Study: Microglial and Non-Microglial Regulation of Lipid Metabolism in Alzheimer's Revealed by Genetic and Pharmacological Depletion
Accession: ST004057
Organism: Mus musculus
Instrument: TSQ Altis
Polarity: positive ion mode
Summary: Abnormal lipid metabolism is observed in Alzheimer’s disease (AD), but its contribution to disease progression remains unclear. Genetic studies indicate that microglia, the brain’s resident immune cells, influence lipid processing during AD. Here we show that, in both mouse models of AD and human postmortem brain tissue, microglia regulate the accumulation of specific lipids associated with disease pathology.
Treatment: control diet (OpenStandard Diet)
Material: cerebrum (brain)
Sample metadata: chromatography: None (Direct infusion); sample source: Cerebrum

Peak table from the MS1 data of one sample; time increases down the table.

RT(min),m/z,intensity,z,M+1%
0.05,601.6,5.1e5,-,-
0.08,884.3,3.7e5,-,-
0.08,994.6,3.1e5,-,-
0.08,934.3,2.5e5,1,69
0.09,712.5,6.3e5,-,-
0.09,845.6,5.1e5,-,-
0.09,822.1,3.5e5,-,-
0.09,605.7,2.0e5,-,-
0.09,621.7,1.8e5,-,-
0.09,989.6,1.7e5,-,-
0.09,655.1,1.7e5,-,-
0.09,640.6,1.5e5,-,-
0.09,983.7,1.4e5,-,-
0.11,668.7,2.1e5,-,-
0.11,972.2,1.7e5,-,-
0.11,602.6,1.6e5,-,-
0.11,999.4,1.5e5,-,-
0.12,639.3,3.2e5,-,-
0.12,961.5,1.8e5,-,-
0.12,671.7,1.8e5,-,-
0.12,892.9,1.7e5,-,-
0.12,929.2,1.6e5,-,-
0.12,874.3,1.6e5,-,-
0.13,700.5,7.9e5,-,-
0.13,606.4,1.8e5,-,-
0.13,931.9,1.6e5,-,-
0.13,615.8,1.2e5,-,-
0.15,600.3,2.3e5,-,-
0.15,857.2,1.6e5,-,-
0.15,622.8,1.1e5,-,-
0.16,744.1,2.2e5,-,-
0.16,936.9,1.6e5,-,-
0.16,877.1,1.2e5,-,-
0.17,901.4,2.4e5,-,-
0.17,902.8,2.2e5,-,-
0.19,885.6,3.3e5,-,-
0.19,687.7,2.9e5,-,-
0.19,960.4,1.9e5,-,-
0.19,932.8,1.8e5,-,-
0.20,689.0,2.2e5,-,-
0.20,859.9,1.7e5,-,-
0.20,878.0,1.7e5,-,-
0.20,976.7,1.5e5,-,-
0.20,636.8,1.4e5,-,-
0.20,645.0,1.4e5,-,-
0.21,661.7,2.9e5,-,-
0.21,914.1,2.4e5,-,-
0.21,862.1,2.1e5,-,-
0.21,861.2,1.9e5,-,-
0.21,900.0,1.9e5,-,-
0.21,890.5,1.8e5,-,-
0.21,619.6,1.7e5,-,-
0.21,975.3,1.6e5,-,-
0.23,648.1,1.6e5,-,-
0.23,985.2,1.6e5,-,-
0.23,982.6,1.5e5,-,-
0.23,968.3,1.5e5,-,-
0.23,864.9,1.4e5,-,-
0.24,712.0,2.8e5,-,-
0.24,621.0,2.1e5,-,-
0.24,909.9,1.9e5,-,-
0.24,992.3,1.7e5,-,-
0.24,960.0,1.6e5,-,-
0.24,954.5,1.6e5,-,-
0.25,957.6,1.6e5,-,-
0.25,982.0,1.4e5,-,-
0.27,873.2,1.9e5,-,-
0.27,665.8,1.4e5,-,-
0.27,965.9,1.3e5,-,-
0.28,945.4,1.8e5,-,-
0.28,953.6,1.8e5,-,-
0.28,921.5,1.8e5,-,-
0.29,895.4,3.5e5,-,-
0.29,656.3,3.4e5,-,-
0.29,970.6,2.3e5,-,-
0.29,858.1,1.9e5,-,-
0.29,911.2,1.9e5,-,-
0.29,952.2,1.8e5,-,-
0.29,918.2,1.6e5,-,-
0.31,653.7,4.5e5,-,-
0.31,881.0,3.0e5,-,-
0.31,603.2,2.1e5,-,-
0.31,629.2,2.0e5,-,-
0.31,631.8,2.0e5,-,-
0.31,987.0,1.7e5,-,-
0.31,916.4,1.6e5,-,-
0.31,607.8,1.6e5,-,-
0.31,713.9,1.5e5,-,-
0.31,608.9,1.5e5,-,-
0.32,865.3,2.0e5,-,-
0.32,925.9,2.0e5,-,-
0.32,643.3,1.9e5,-,-
0.32,690.8,1.8e5,-,-
0.32,906.0,1.8e5,-,-
0.32,643.7,1.8e5,-,-
0.32,964.3,1.5e5,-,-
0.32,990.1,1.5e5,-,-
0.33,614.5,3.6e5,-,-
0.33,615.4,2.6e5,-,-
0.33,664.5,2.4e5,-,-
0.33,638.2,1.9e5,-,-
0.33,639.6,1.8e5,-,-
0.33,946.9,1.7e5,-,-
0.33,649.9,1.7e5,-,-
0.33,901.0,1.5e5,-,-
0.33,660.0,1.2e5,-,-
0.35,734.5,3.7e6,-,-
0.35,750.8,5.9e5,-,-
0.35,744.4,4.6e5,-,-
0.35,862.4,2.3e5,-,-
0.35,894.8,1.9e5,-,-
0.35,971.9,1.9e5,-,-
0.35,893.9,1.8e5,-,-
0.35,996.3,1.7e5,-,-
0.36,760.6,8.6e6,1,46
0.36,822.2,5.2e5,-,-
0.36,745.6,5.1e5,-,-
0.36,658.3,2.7e5,-,-
0.36,981.6,1.7e5,-,-
0.36,874.0,1.6e5,-,-
0.36,649.0,1.4e5,-,-
0.36,886.3,1.2e5,-,-
0.37,644.3,2.5e5,-,-
0.37,860.9,2.5e5,-,-
0.37,868.6,2.5e5,1,81
0.37,647.0,1.4e5,-,-
0.39,707.5,3.7e5,-,-
0.39,904.3,2.9e5,-,-
0.39,640.7,2.8e5,-,-
0.39,969.9,2.7e5,-,-
0.39,879.0,2.1e5,-,-
0.39,981.1,1.8e5,-,-
0.39,878.0,1.8e5,-,-
0.39,684.8,1.8e5,-,-
0.39,608.2,1.7e5,-,-
0.39,927.3,1.6e5,-,-
0.39,950.8,1.4e5,-,-
0.40,674.4,6.3e6,1,48
0.40,822.9,3.5e5,-,-
0.40,908.9,2.3e5,-,-
0.40,944.9,2.3e5,-,-
0.40,636.5,2.1e5,-,-
0.40,616.6,1.9e5,-,-
0.40,665.9,1.3e5,-,-
0.41,735.6,1.9e6,-,-
0.41,689.5,6.3e5,-,-
0.41,837.4,2.5e5,-,-
0.41,879.7,2.1e5,-,-
0.41,659.1,2.1e5,-,-
0.41,990.4,2.0e5,1,82
0.41,966.6,2.0e5,-,-
0.41,941.3,1.7e5,-,-
0.41,883.2,1.6e5,-,-
0.41,919.1,1.5e5,-,-
0.41,938.4,1.5e5,-,-
0.43,718.0,2.4e5,-,-
0.43,727.0,2.2e5,-,-
0.43,883.9,1.4e5,-,-
0.43,646.2,1.3e5,-,-
0.43,953.3,1.2e5,-,-
0.44,855.8,2.8e5,-,-
0.44,889.5,2.4e5,-,-
0.44,633.2,2.2e5,-,-
0.44,912.8,2.1e5,-,-
0.44,861.5,2.1e5,-,-
0.44,874.6,2.1e5,-,-
0.44,902.2,2.1e5,-,-
0.44,968.7,2.0e5,-,-
0.44,907.6,1.9e5,-,-
0.44,957.3,1.7e5,-,-
0.44,610.9,1.6e5,-,-
0.44,988.3,1.3e5,-,-
0.44,966.9,1.3e5,-,-
0.44,626.0,1.2e5,-,-
0.45,667.1,2.5e5,-,-
0.45,678.0,2.1e5,-,-
0.45,920.4,1.9e5,-,-
0.45,926.4,1.7e5,-,-
0.45,636.0,1.6e5,-,-
0.45,931.6,1.4e5,-,-
0.47,601.1,2.9e5,-,-
0.47,903.2,2.5e5,-,-
0.47,714.7,2.2e5,-,-
0.47,645.5,2.1e5,-,-
0.47,909.3,1.8e5,-,-
0.47,998.2,1.8e5,-,-
0.47,951.2,1.5e5,-,-
0.48,678.5,3.5e5,-,-
0.48,726.3,2.3e5,-,-
0.48,898.8,1.8e5,-,-
0.48,637.1,1.6e5,-,-
0.48,638.0,1.4e5,-,-
0.48,619.9,1.2e5,-,-
0.49,688.5,7.1e5,-,-
0.49,778.2,4.9e5,-,-
0.49,686.4,3.0e5,-,-
0.49,647.5,2.7e5,-,-
0.49,954.0,2.7e5,-,-
0.49,671.2,2.5e5,-,-
0.49,603.7,1.9e5,-,-
0.51,734.5,4.4e6,-,-
0.51,633.8,2.1e5,-,-
0.51,958.0,1.8e5,-,-
0.51,948.9,1.5e5,-,-
0.51,926.8,1.2e5,-,-
0.51,608.6,1.0e5,-,-
0.52,732.6,9.2e5,-,-
0.52,857.6,3.3e5,-,-
0.52,858.5,3.2e5,1,71
0.52,631.1,2.8e5,-,-
0.52,952.6,2.6e5,1,85
0.52,729.7,2.4e5,-,-
0.53,760.6,9.3e6,1,49
0.53,674.4,8.9e6,1,47
0.53,810.6,2.3e6,-,-
0.53,983.3,2.3e5,-,-
0.53,939.6,1.9e5,-,-
0.53,974.8,1.8e5,-,-
0.53,946.2,1.6e5,-,-
0.53,953.0,1.4e5,-,-
0.55,746.3,6.7e5,-,-
0.55,751.6,5.0e5,-,-
0.55,983.7,1.8e5,-,-
0.55,998.1,1.5e5,-,-
0.55,977.3,1.5e5,-,-
0.56,628.1,2.6e5,-,-
0.56,656.1,2.1e5,-,-
0.56,961.8,2.1e5,-,-
0.56,860.1,1.9e5,-,-
0.56,875.8,1.6e5,-,-
0.56,645.8,1.6e5,-,-
0.57,717.8,2.7e5,-,-
0.57,667.4,2.5e5,-,-
0.57,986.2,1.9e5,-,-
0.57,926.6,1.9e5,-,-
0.57,635.5,1.8e5,-,-
0.59,824.5,5.5e5,-,-
0.59,611.3,3.5e5,-,-
0.59,930.3,3.0e5,-,-
0.59,624.9,2.8e5,-,-
0.59,868.2,2.3e5,-,-
0.59,999.4,2.0e5,-,-
0.59,620.9,2.0e5,-,-
0.59,622.8,2.0e5,-,-
0.59,922.2,1.5e5,-,-
0.60,603.5,2.3e5,-,-
0.60,870.8,2.2e5,-,-
0.60,639.5,2.1e5,-,-
0.60,958.2,1.8e5,-,-
0.60,940.0,1.8e5,-,-
0.60,991.4,1.7e5,-,-
0.60,875.5,1.7e5,-,-
0.60,937.5,1.6e5,-,-
0.60,610.5,1.6e5,-,-
0.60,959.9,1.5e5,-,-
0.61,716.3,3.4e5,1,64
0.61,714.4,2.8e5,-,-
0.61,651.1,2.7e5,-,-
0.61,878.4,2.6e5,-,-
0.61,915.5,2.2e5,1,83
0.61,886.5,2.2e5,-,-
0.61,638.9,1.9e5,-,-
0.61,968.3,1.9e5,-,-
0.61,656.7,1.8e5,-,-
0.63,897.9,2.9e5,-,-
0.63,962.4,2.2e5,1,87
0.63,911.9,1.8e5,-,-
0.63,923.3,1.7e5,-,-
0.63,950.6,1.6e5,-,-
0.63,954.1,1.6e5,-,-
0.64,709.6,3.1e5,-,-
0.64,615.2,2.1e5,-,-
0.64,945.9,2.0e5,-,-
0.64,911.0,1.7e5,-,-
0.64,928.2,1.4e5,-,-
0.65,745.1,2.8e5,-,-
0.65,727.0,2.0e5,-,-
0.65,901.2,2.0e5,-,-
0.65,662.7,1.9e5,-,-
0.65,668.4,1.8e5,-,-
0.65,960.8,1.7e5,-,-
0.65,883.9,1.6e5,-,-
0.67,969.4,2.4e5,-,-
0.67,857.8,2.3e5,-,-
0.67,660.3,2.0e5,-,-
0.67,941.3,1.9e5,-,-
0.67,892.2,1.8e5,-,-
0.67,607.4,1.7e5,-,-
0.67,672.4,1.5e5,-,-
0.67,982.9,1.5e5,-,-
0.68,704.5,6.1e5,-,-
0.68,831.6,3.4e5,-,-
0.68,865.6,3.4e5,-,-
0.68,703.5,3.1e5,-,-
0.68,942.9,3.0e5,-,-
0.68,866.5,3.0e5,-,-
0.68,929.8,2.1e5,-,-
0.68,992.6,1.9e5,-,-
0.68,980.4,1.9e5,-,-
0.68,703.0,1.6e5,-,-
0.69,625.5,2.3e5,-,-
0.69,881.7,2.1e5,-,-
0.69,967.7,1.9e5,-,-
0.69,867.0,1.8e5,-,-
0.69,909.0,1.8e5,-,-
0.69,919.0,1.4e5,-,-
0.71,612.5,2.1e5,-,-
0.71,613.1,2.1e5,-,-
0.71,862.0,2.1e5,-,-
0.71,906.0,1.9e5,-,-
0.71,896.9,1.8e5,-,-
0.71,630.1,1.7e5,-,-
0.71,905.2,1.6e5,-,-
0.71,999.0,1.4e5,-,-
0.72,851.6,7.9e5,-,-
0.72,863.1,2.3e5,-,-
0.72,944.1,2.0e5,1,89
0.72,662.4,1.9e5,-,-
0.72,627.5,1.9e5,-,-
0.74,826.3,7.4e5,1,30
0.74,827.7,5.8e5,1,35
0.74,717.5,2.5e5,-,-
0.74,859.7,2.3e5,-,-
0.74,987.5,2.2e5,-,-
0.74,910.2,2.1e5,-,-
0.74,667.0,2.1e5,-,-
0.74,990.9,2.0e5,-,-
0.74,886.0,1.9e5,-,-
0.74,931.7,1.8e5,-,-
0.75,664.4,3.0e5,-,-
0.75,908.6,2.2e5,-,-
0.75,719.9,2.1e5,-,-
0.75,921.7,2.0e5,-,-
0.75,935.4,1.9e5,-,-
0.75,715.2,1.8e5,-,-
0.75,620.7,1.7e5,-,-
0.75,993.0,1.7e5,-,-
0.75,982.1,1.7e5,-,-
0.75,966.4,1.6e5,-,-
0.75,650.0,1.3e5,-,-
0.76,731.2,4.0e5,-,-
0.76,876.9,2.2e5,-,-
0.76,871.3,2.1e5,1,74
0.76,920.0,1.9e5,-,-
0.76,950.9,1.8e5,-,-
0.76,986.8,1.7e5,-,-
0.78,830.6,1.0e6,-,-
0.78,688.6,3.1e5,-,-
0.78,645.8,2.5e5,-,-
0.78,733.0,2.3e5,-,-
0.78,617.8,2.0e5,-,-
0.78,626.0,1.8e5,-,-
0.78,906.7,1.7e5,-,-
0.78,916.9,1.7e5,-,-
0.78,932.5,1.7e5,-,-
0.78,957.8,1.6e5,-,-
0.79,752.4,7.7e5,-,-
0.79,750.7,6.3e5,-,-
0.79,857.0,2.4e5,-,-
0.79,717.9,2.4e5,-,-
0.79,728.4,2.2e5,-,-
0.79,885.1,2.1e5,-,-
0.79,940.4,2.0e5,-,-
0.79,859.3,1.9e5,-,-
0.79,882.3,1.7e5,-,-
0.79,993.9,1.6e5,-,-
0.79,665.8,1.1e5,-,-
0.80,779.8,6.5e5,-,-
0.80,687.2,3.3e5,-,-
0.80,959.6,1.9e5,-,-
0.80,999.5,1.6e5,-,-
0.82,822.5,6.1e5,-,-
0.82,869.7,3.6e5,1,85
0.82,889.6,2.1e5,-,-
0.82,909.9,1.9e5,-,-
0.82,615.1,1.8e5,-,-
0.82,956.6,1.6e5,-,-
0.83,610.6,3.1e5,-,-
0.83,938.8,2.4e5,-,-
0.83,856.1,2.2e5,-,-
0.83,891.4,2.1e5,-,-
0.83,925.4,2.1e5,-,-
0.83,972.5,2.0e5,-,-
0.83,887.0,1.7e5,-,-
0.83,876.0,1.7e5,-,-
0.83,933.2,1.6e5,-,-
0.83,889.8,1.4e5,-,-
0.84,729.7,2.0e5,-,-
0.84,945.6,2.0e5,-,-
0.84,937.4,1.8e5,-,-
0.84,990.0,1.7e5,-,-
0.84,646.1,1.4e5,-,-
0.86,751.7,4.5e5,-,-
0.86,654.6,2.9e5,-,-
0.86,930.3,2.1e5,-,-
0.86,650.4,1.9e5,-,-
0.86,987.9,1.7e5,-,-
0.87,875.6,2.2e5,-,-
0.87,714.1,1.7e5,-,-
0.87,934.3,1.7e5,-,-
